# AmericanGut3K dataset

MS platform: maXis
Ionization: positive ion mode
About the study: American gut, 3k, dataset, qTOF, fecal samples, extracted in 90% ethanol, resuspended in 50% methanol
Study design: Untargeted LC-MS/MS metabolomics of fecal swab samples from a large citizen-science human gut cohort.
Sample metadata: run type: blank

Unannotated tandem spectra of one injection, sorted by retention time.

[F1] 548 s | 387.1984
strong (>30%): 387.1986
medium (5-30%): 81.0680 151.1585 251.2604 342.1965 385.2508 385.2926
weak (<5%): 89.0599 215.1723 247.0002 249.0709 284.1526 339.3057 339.3504

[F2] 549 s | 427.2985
strong (>30%): 427.3029
medium (5-30%): 97.0611 283.2582 304.2393 425.2935
weak (<5%): 156.1371 309.2263 320.8671 323.9586 369.1207 424.4682 425.3404

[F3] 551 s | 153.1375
strong (>30%): 153.1368
medium (5-30%): 152.0717 152.1193 152.6111

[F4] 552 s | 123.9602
strong (>30%): 123.9630
medium (5-30%): 111.9448
weak (<5%): 105.9553

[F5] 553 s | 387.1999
strong (>30%): 385.2585 387.1994
medium (5-30%): 168.0302 341.1960
weak (<5%): 137.1369 181.9472 190.9003 248.9897 265.2477 272.1254 285.8020 335.1247 341.1674 385.1592

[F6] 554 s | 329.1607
strong (>30%): 329.1564
medium (5-30%): 98.9853 118.9628 124.0823 190.9043 235.8963 239.0663 284.8110 292.1638 310.2675 311.3093 327.1377 327.2069 327.2484

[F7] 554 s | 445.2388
strong (>30%): 443.3067 443.3344 445.2423
medium (5-30%): 149.0198 167.0327 175.1387 359.0314 399.2373 438.0359 443.1419 443.3828
weak (<5%): 185.8904 213.1143 371.2395

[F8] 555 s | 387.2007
strong (>30%): 385.2525 387.1996
medium (5-30%): 169.1980 341.1955 385.2947
weak (<5%): 124.0726 237.1261 340.7728 342.2010 360.1034

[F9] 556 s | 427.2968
strong (>30%): 427.3018
medium (5-30%): 107.9655 141.1618 145.0695 159.0408 197.0741 233.1283 242.2842 257.1378 289.2114 312.1297 319.2947 346.1861 381.2457

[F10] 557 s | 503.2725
strong (>30%): 133.0815 164.1264 189.1011 311.3030 399.2383 437.1884 447.0700 459.2652 461.2811 501.3305 501.3742
medium (5-30%): 279.0078 305.2309 500.2874

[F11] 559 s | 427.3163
strong (>30%): 90.9758 165.0887 165.1679 197.0733 199.1683 223.1688 234.0879 270.1357 279.2353 327.1527 379.3227 409.3076 423.4774 425.5103

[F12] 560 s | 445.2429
strong (>30%): 443.3326 445.2401
medium (5-30%): 141.1595 174.0998 217.1199 399.2382
weak (<5%): 95.0683 143.0078 167.0266 190.0942 275.9405 304.8400 390.2140 400.2299

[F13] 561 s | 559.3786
strong (>30%): 559.3802
medium (5-30%): 87.0417 180.0934 184.7950 202.8706 203.1280 233.1782 242.2696 253.2776 465.9086 483.3506 515.3231 556.3676 557.3911

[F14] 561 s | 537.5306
strong (>30%): 282.2807
medium (5-30%): 90.9728 147.1137 177.1632 221.1370 225.1554 239.1382 274.2739 281.2964 283.2815 299.3044 368.9959 463.4619 534.3548

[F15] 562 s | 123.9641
strong (>30%): 123.9627
weak (<5%): 100.9475

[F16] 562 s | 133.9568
strong (>30%): 123.9630 133.9570
weak (<5%): 86.0947 92.9028 107.0858

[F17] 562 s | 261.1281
strong (>30%): 261.1302
medium (5-30%): 205.1115 220.8811 259.1208
weak (<5%): 215.1379

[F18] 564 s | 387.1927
strong (>30%): 385.2553 387.1968
medium (5-30%): 80.9267 127.1202 157.1018 218.9194 311.1652 328.2029 339.3425 341.1939 348.0658 385.1754 385.2905 385.3451

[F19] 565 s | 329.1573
strong (>30%): 329.1568
medium (5-30%): 97.0628 245.8676 283.1481 286.1122 286.3042 300.9031 310.2725 311.3182 326.8465

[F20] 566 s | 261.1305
strong (>30%): 261.1303
medium (5-30%): 132.0404
weak (<5%): 153.0011 160.0824

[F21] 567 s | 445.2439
strong (>30%): 443.3402 445.2388
medium (5-30%): 96.0418 101.0974 278.1017 329.0444 341.2013 363.3088 375.8426 399.2300 400.2264 400.2574 443.3022 443.3936

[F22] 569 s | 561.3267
strong (>30%): 282.2783 310.3077 559.3799 561.3258
medium (5-30%): 133.0819 144.9348 162.0149 191.1810 281.2930 299.3070 309.3325 457.2751 515.3250 559.5114

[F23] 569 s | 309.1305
strong (>30%): 309.1309
medium (5-30%): 110.9285 124.0747 125.1385 206.0517 218.8669 262.1561 291.2519 307.1517

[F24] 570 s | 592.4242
strong (>30%): 310.3114 592.4271
medium (5-30%): 90.0942 283.2654 309.3237 311.3226 327.3409 413.1087 490.3340 589.3555 589.3969 589.5635 590.3890 590.7278

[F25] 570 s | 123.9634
strong (>30%): 123.9626
weak (<5%): 94.0480 105.9534

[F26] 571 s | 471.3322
strong (>30%): 471.3300
medium (5-30%): 80.9472 84.0824 87.0437 144.0208 178.0083 195.1289 231.1705 249.7417 408.0073 468.2675 468.5393 468.8044
weak (<5%): 107.0837

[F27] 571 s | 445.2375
strong (>30%): 443.3418 445.2422
medium (5-30%): 96.0854 132.0825 135.1205 138.0641 257.1982 277.9377 296.1886 353.2343 399.2382 443.2036 443.2292 443.2882

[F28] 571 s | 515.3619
strong (>30%): 515.3566
medium (5-30%): 81.0658 98.9824 209.1107 221.0320 274.8005 512.4821 512.5150 513.5303
weak (<5%): 82.9378 297.9751 303.1932 361.1676 512.4078

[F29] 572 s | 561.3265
strong (>30%): 559.3825 561.3209
medium (5-30%): 95.0819 124.0803 226.1224 227.1262 281.2935 282.2788 310.3109 515.3268 516.3199 558.4250 559.3144 559.5156

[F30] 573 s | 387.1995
strong (>30%): 387.1997
medium (5-30%): 80.9455 120.0590 128.1061 131.0885 283.1549 324.3218 339.3396 341.1913 369.2495 371.2310 385.2038 385.2550 385.2973

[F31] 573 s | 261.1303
strong (>30%): 261.1322
weak (<5%): 216.1188

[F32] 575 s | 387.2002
strong (>30%): 387.1968
medium (5-30%): 87.0423 283.0894 341.1938 371.2768 385.2558 385.2885 385.3950
weak (<5%): 113.0463 205.1483 283.1396 300.9920 382.0102 384.3329

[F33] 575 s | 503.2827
strong (>30%): 503.2809
medium (5-30%): 135.1119 368.9984 455.3069 457.2894 501.3422 501.3786
weak (<5%): 165.9441 197.1117 242.2814 291.2838 357.1899 411.3503 465.0089

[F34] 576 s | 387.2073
strong (>30%): 82.9433 341.1975 385.2593
medium (5-30%): 110.1047 217.0832 226.9615 244.9615 307.2716 339.2513 342.1978 344.2170 345.9762 370.2733 371.2337

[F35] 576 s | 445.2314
strong (>30%): 443.3379
medium (5-30%): 140.0715 152.9260 162.9978 178.0230 220.1437 231.2153 234.1804 288.2304 307.1506 371.2040 371.2349 375.2201 399.2243

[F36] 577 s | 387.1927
strong (>30%): 341.1968 385.2552 385.2899
medium (5-30%): 80.9462 137.0080 184.8905 239.1238 267.2615 311.2251 313.1629 371.2401 385.1486

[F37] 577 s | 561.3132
strong (>30%): 559.3849 559.5178
medium (5-30%): 159.1149 243.0634 247.0381 281.3013 282.2811 309.2749 310.3112 411.0569 515.3186 556.8165 558.4423 558.5470

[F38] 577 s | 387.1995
strong (>30%): 385.2582 387.2018
medium (5-30%): 254.9817 339.3467 369.2496 385.1958 385.2925
weak (<5%): 121.9645 132.9879 283.1832 341.2024 356.0751 385.1353 385.3602

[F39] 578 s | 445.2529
strong (>30%): 107.9677 399.2369 443.2862 443.3327
medium (5-30%): 141.0473 162.9964 173.0854 205.0486 246.0668 251.2453 272.9737 299.1614 341.1861 442.4166

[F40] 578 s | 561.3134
strong (>30%): 559.3787 559.5182
medium (5-30%): 87.0419 95.0822 117.0888 137.1034 282.2761 299.3065 309.3373 310.3079 317.1002 493.9967 558.4935 559.2999

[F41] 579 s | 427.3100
strong (>30%): 90.9785 203.9772 258.8773 258.9691 310.7426 321.8617 342.9378 404.9952 422.2501 424.3430 425.2209

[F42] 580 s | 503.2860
strong (>30%): 503.2839
medium (5-30%): 80.9440 117.0883 155.1473 345.1140 415.2527 436.2257 437.2032 457.2844 501.3702
weak (<5%): 209.1143 266.9850 344.9686 353.9048

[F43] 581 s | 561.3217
strong (>30%): 559.3847 559.5175 561.3248
medium (5-30%): 240.1689 282.2818 310.3087 440.1837 457.2813 469.3278 479.3313 515.3170 558.5271 559.3042
weak (<5%): 299.2967

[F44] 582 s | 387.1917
strong (>30%): 341.1919 385.2526
medium (5-30%): 113.1316 142.9854 163.0715 181.9435 193.1202 204.0125 280.1602 283.1643 329.1604 353.2261 372.3385 385.2099

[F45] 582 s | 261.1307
strong (>30%): 261.1288
medium (5-30%): 149.0596 218.0156

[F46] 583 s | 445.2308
strong (>30%): 399.2345 443.3387
medium (5-30%): 174.9324 197.0793 207.0233 275.0821 302.9792 376.1364 398.3832 399.0082 400.3051 404.9561 443.2619 443.4502

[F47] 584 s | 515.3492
strong (>30%): 515.3569
medium (5-30%): 173.1357 219.1406 228.2074
weak (<5%): 193.1064 200.8583 284.2635 290.8283 334.1057 355.2376 512.2654 513.3408 513.4963 513.5544

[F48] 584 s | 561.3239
strong (>30%): 559.3854 559.5190 561.3231
medium (5-30%): 115.0765 265.1466 281.2993 282.2633 310.1396 310.3344 515.3248 558.4219 559.3071
weak (<5%): 139.0723 488.4960

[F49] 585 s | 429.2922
strong (>30%): 427.3038
medium (5-30%): 151.0722 204.9865 286.8366 359.2075
weak (<5%): 90.9758 119.0865 301.2907 368.1361 415.1985 427.3810

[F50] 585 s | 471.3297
strong (>30%): 471.3228
medium (5-30%): 90.9758 119.0845 135.1091 207.0606 216.9297 270.1510 313.1617 430.9735 467.3884 468.4217 469.1946 469.3241 469.3866

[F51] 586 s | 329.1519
strong (>30%): 329.1537
medium (5-30%): 158.9619 166.1154 175.0412 189.1115 225.1050 283.1479 287.8258 294.2907 298.1092 327.2250

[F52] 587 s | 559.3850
strong (>30%): 556.3654 559.3795
medium (5-30%): 87.0422 175.1319 190.9003 226.9478 257.0078 330.8461 346.2939 415.2274 515.3068 555.8561 557.3746 557.4324

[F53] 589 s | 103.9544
strong (>30%): 90.9339

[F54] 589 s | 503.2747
strong (>30%): 121.0979 278.9358 305.0997 341.1910 399.1910 419.9483 457.2729 457.4791 489.3114 501.3250
medium (5-30%): 250.9452 301.0028 331.1075 400.2104

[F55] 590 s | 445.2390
strong (>30%): 445.2421
medium (5-30%): 399.2379 400.2177 443.3315
weak (<5%): 105.0081 107.9612 183.1794 365.7212 400.2526 416.1288 420.0813 442.1396 442.4416 443.2370

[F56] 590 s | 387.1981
strong (>30%): 387.1982
medium (5-30%): 295.1913 341.1791 371.2298 385.2588 385.2927
weak (<5%): 178.1281 233.1396 284.8063 312.3257 317.1285 339.3438 342.2020 354.8761

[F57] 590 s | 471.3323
strong (>30%): 471.3298
medium (5-30%): 87.0404 238.2830 383.3232 424.4696 468.4172 469.4244
weak (<5%): 89.0577 215.0194 217.1433 257.2468 363.1731 425.2881 465.1859

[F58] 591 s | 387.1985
strong (>30%): 385.2543 387.1977
medium (5-30%): 214.0591 253.0759 280.8480 341.1851 342.1920 368.3412 371.2121 378.0112 385.2856
weak (<5%): 255.1582 283.1534 321.2374

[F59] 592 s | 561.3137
strong (>30%): 559.3798 559.5155 561.3204
medium (5-30%): 88.0483 141.0462 217.8088 282.2783 310.3059 459.2861 515.3241 536.3690 558.4617
weak (<5%): 269.1368 559.2486

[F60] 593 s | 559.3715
strong (>30%): 559.3788
medium (5-30%): 87.0433 203.1234 321.1280 323.3122 342.7713 393.2162 403.1779 474.3452 515.3233 545.3522 556.3666 557.2899 557.3716

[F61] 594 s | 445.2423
strong (>30%): 445.2397
medium (5-30%): 443.3019 443.3362
weak (<5%): 90.9773 145.0769 150.9317 168.0736 181.9476 242.9695 341.1931 358.7281 363.3506 396.0482 399.2335

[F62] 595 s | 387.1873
strong (>30%): 283.1520 341.1977 385.2513 385.2873
medium (5-30%): 82.9434 153.0898 184.8857 254.9778 295.1932 304.9922 321.2350 343.1984 371.2144 385.3370

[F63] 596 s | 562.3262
strong (>30%): 559.3785 559.5234 560.3879 562.3257
medium (5-30%): 129.0590 282.2805 310.3032 327.3292 404.7471 411.2643 445.2423 457.2799 515.3132 560.5302

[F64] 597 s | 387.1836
strong (>30%): 341.1937 385.2596
medium (5-30%): 80.9468 148.9330 173.1337 299.1895 305.9834 321.3067 329.1542 351.1699 371.2341

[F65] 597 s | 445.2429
strong (>30%): 445.2405
medium (5-30%): 401.0097 443.2966 443.3335
weak (<5%): 80.9460 149.0941 162.9928 164.9004 222.9730 268.2602 310.9970 341.3660 398.9557 399.2167

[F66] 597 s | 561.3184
strong (>30%): 559.3804 559.5184 561.3203
medium (5-30%): 163.0874 184.8789 189.0907 251.0126 281.2887 282.2742 299.3041 310.3065 410.8618 515.3188 559.7960

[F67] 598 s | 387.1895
strong (>30%): 385.2552 385.3005
medium (5-30%): 87.0464 122.9130 168.9520 219.1071 223.0954 257.2316 258.7802 331.1451 338.3845 339.3317 341.1920 369.3924

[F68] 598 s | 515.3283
strong (>30%): 103.0313 204.9795 266.9547 344.9716 347.0386 383.0220 411.2774 412.2845 432.9934 498.1172 512.5041 513.3514 513.3942 513.4986

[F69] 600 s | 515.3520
strong (>30%): 515.3563
medium (5-30%): 95.0828 226.9586 349.1884 469.3230 512.5045 513.3344 513.4064
weak (<5%): 80.9498 140.0649 272.2581 283.2578 339.1567 513.3609

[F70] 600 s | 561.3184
strong (>30%): 559.3796 561.3210
medium (5-30%): 123.0817 190.9685 283.2599 310.3046 330.8309 336.9983 515.3206 522.2295 559.2986 559.5180
weak (<5%): 140.0434 196.0187

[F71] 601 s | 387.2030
strong (>30%): 387.1983
medium (5-30%): 218.9137 341.1887 385.2563 385.2945
weak (<5%): 115.9644 160.1124 168.0354 182.8853 269.1093 295.3107 313.1058 342.1969 371.2199

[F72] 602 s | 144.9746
strong (>30%): 121.9649 131.9603
weak (<5%): 123.9636

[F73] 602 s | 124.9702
strong (>30%): 83.0585 105.9550 121.9624 122.9217

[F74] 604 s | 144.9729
strong (>30%): 121.9650 131.9605
weak (<5%): 122.9685 123.9633

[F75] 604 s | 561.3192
strong (>30%): 559.3794 561.3243
medium (5-30%): 89.0560 158.9605 174.0974 282.2864 310.3158 457.2768 469.3050 514.8073 515.3150 558.4086 559.2594 559.5200

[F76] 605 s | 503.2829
strong (>30%): 503.2845
medium (5-30%): 111.1155 269.0124 457.2841 458.2750 501.3697
weak (<5%): 138.1431 183.0653 209.0385 323.3274 339.1311 360.3317 387.3781 465.0021

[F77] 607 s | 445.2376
strong (>30%): 443.2989 445.2389
medium (5-30%): 90.9749 158.9615 190.9759 279.0497 288.0852 372.2110 397.2891 399.2350 402.0066 441.5027 443.2615 443.3373

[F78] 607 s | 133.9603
strong (>30%): 123.9638
medium (5-30%): 122.9681 133.9598
weak (<5%): 131.9592

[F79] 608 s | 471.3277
strong (>30%): 471.3257
medium (5-30%): 90.9762 148.0985 468.3454 468.5650 468.9809 469.3690
weak (<5%): 81.0690 135.1135 332.2932 429.9960 431.2183 468.1944 469.3279

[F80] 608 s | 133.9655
strong (>30%): 123.9630
medium (5-30%): 122.9691
weak (<5%): 110.9401 121.9441 121.9606 124.9685 131.9612

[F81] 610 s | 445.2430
strong (>30%): 445.2423
medium (5-30%): 399.2336 443.3018 443.3277
weak (<5%): 87.0432 107.9654 111.0423 140.0436 206.8772 243.1104 266.1713 276.9455 443.2665 443.4175

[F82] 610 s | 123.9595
strong (>30%): 123.9635
weak (<5%): 74.9322 82.9378 100.9483 105.9527 106.9607 121.9658

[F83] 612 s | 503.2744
strong (>30%): 503.2813
medium (5-30%): 433.2964 457.2808 500.3937 501.2098
weak (<5%): 231.0883 254.9371 339.1370 399.2308 400.2369 421.7632 445.2397 457.4200 501.3682

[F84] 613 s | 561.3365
strong (>30%): 559.3798 559.5228
medium (5-30%): 90.9804 117.0759 190.9711 205.9441 221.0114 282.2740 331.0779 394.9973 415.2332 482.9771 510.0102 515.3190

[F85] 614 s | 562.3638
strong (>30%): 559.3793 559.5094 560.3890
medium (5-30%): 165.1244 174.0481 186.1234 195.0874 269.1297 282.2788 303.0819 310.3086 515.3199 516.3240 560.3120

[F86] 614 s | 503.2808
strong (>30%): 503.2800
medium (5-30%): 88.0481 233.1738 399.2391 457.2778 501.3470 501.3858
weak (<5%): 126.0274 162.9987 336.9781 434.0161 437.1846 438.1886 501.3031

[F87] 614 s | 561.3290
strong (>30%): 559.3766 559.5246 561.3243
medium (5-30%): 281.2988 282.2804 457.2832 482.9928 515.2808 515.3260 516.3243
weak (<5%): 107.9673 132.9846 222.1143 407.1121

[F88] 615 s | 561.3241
strong (>30%): 559.3845 559.5156 561.3271
medium (5-30%): 223.1395 233.1718 310.3104 457.2812 480.4277 515.3159 516.3275 519.0198
weak (<5%): 272.9688 450.9976 546.5466

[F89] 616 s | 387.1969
strong (>30%): 387.1968
medium (5-30%): 80.9464 199.0946 215.1376 237.1513 341.1905 342.1941 385.2581 385.2886
weak (<5%): 91.0520 183.0071 298.9840 318.9984 346.1770

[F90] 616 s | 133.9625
strong (>30%): 123.9633 133.9587
medium (5-30%): 122.9679 124.9618
weak (<5%): 121.9631

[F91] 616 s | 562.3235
strong (>30%): 559.3790 559.5220 560.3832 562.3301
medium (5-30%): 240.9779 282.2763 299.3115 310.3087 341.1990 457.2794 473.2791 515.3204 559.3123 560.5267
